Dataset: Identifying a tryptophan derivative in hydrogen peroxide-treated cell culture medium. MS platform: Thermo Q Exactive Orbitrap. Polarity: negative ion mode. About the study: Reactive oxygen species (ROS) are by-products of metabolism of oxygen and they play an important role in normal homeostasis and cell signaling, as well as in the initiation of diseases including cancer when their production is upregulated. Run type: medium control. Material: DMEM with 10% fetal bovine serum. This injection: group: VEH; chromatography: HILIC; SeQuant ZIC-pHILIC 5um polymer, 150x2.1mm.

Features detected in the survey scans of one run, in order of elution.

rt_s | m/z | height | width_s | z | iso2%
267 | 162.030 | 3.0e4 | 133 | - | -
267 | 185.070 | 2.2e4 | 93 | - | -
268 | 185.083 | 1.5e5 | 132 | - | -
268 | 239.105 | 9.1e4 | 96 | - | -
268 | 143.035 | 8.5e4 | 71 | - | -
268 | 223.073 | 6.6e4 | 39 | - | -
268 | 172.070 | 6.0e4 | 129 | - | -
268 | 226.084 | 6.0e4 | 39 | - | -
268 | 170.046 | 6.0e4 | 93 | - | -
268 | 192.088 | 4.9e4 | 92 | - | -
268 | 197.083 | 4.9e4 | 37 | - | -
268 | 122.054 | 4.1e4 | 135 | - | -
268 | 185.046 | 3.6e4 | 21 | - | -
268 | 176.065 | 3.3e4 | 51 | - | -
268 | 203.068 | 3.0e4 | 68 | - | -
268 | 165.041 | 3.0e4 | 65 | - | -
268 | 181.051 | 3.0e4 | 30 | - | -
268 | 174.086 | 2.9e4 | 124 | - | -
268 | 133.991 | 2.9e4 | 17 | - | -
268 | 214.092 | 2.8e4 | 138 | - | -
268 | 258.111 | 2.8e4 | 42 | - | -
268 | 279.111 | 2.7e4 | 35 | - | -
268 | 203.057 | 2.7e4 | 39 | - | -
268 | 110.071 | 2.7e4 | 142 | - | -
268 | 186.067 | 2.4e4 | 16 | - | -
268 | 201.097 | 2.1e4 | 35 | - | -
270 | 144.045 | 6.2e4 | 15 | - | -
270 | 115.029 | 4.7e4 | 80 | - | -
270 | 174.041 | 4.2e4 | 42 | - | -
270 | 175.098 | 3.2e4 | 39 | - | -
270 | 183.052 | 3.0e4 | 51 | - | -
270 | 253.084 | 2.8e4 | 112 | - | -
270 | 228.100 | 2.8e4 | 89 | - | -
270 | 178.050 | 2.7e4 | 47 | - | -
270 | 195.067 | 2.7e4 | 41 | - | -
270 | 163.070 | 2.7e4 | 39 | - | -
270 | 85.040 | 2.3e4 | 155 | - | -
270 | 103.029 | 2.2e4 | 45 | - | -
271 | 107.015 | 9.6e4 | 41 | - | -
271 | 190.054 | 8.0e4 | 51 | - | -
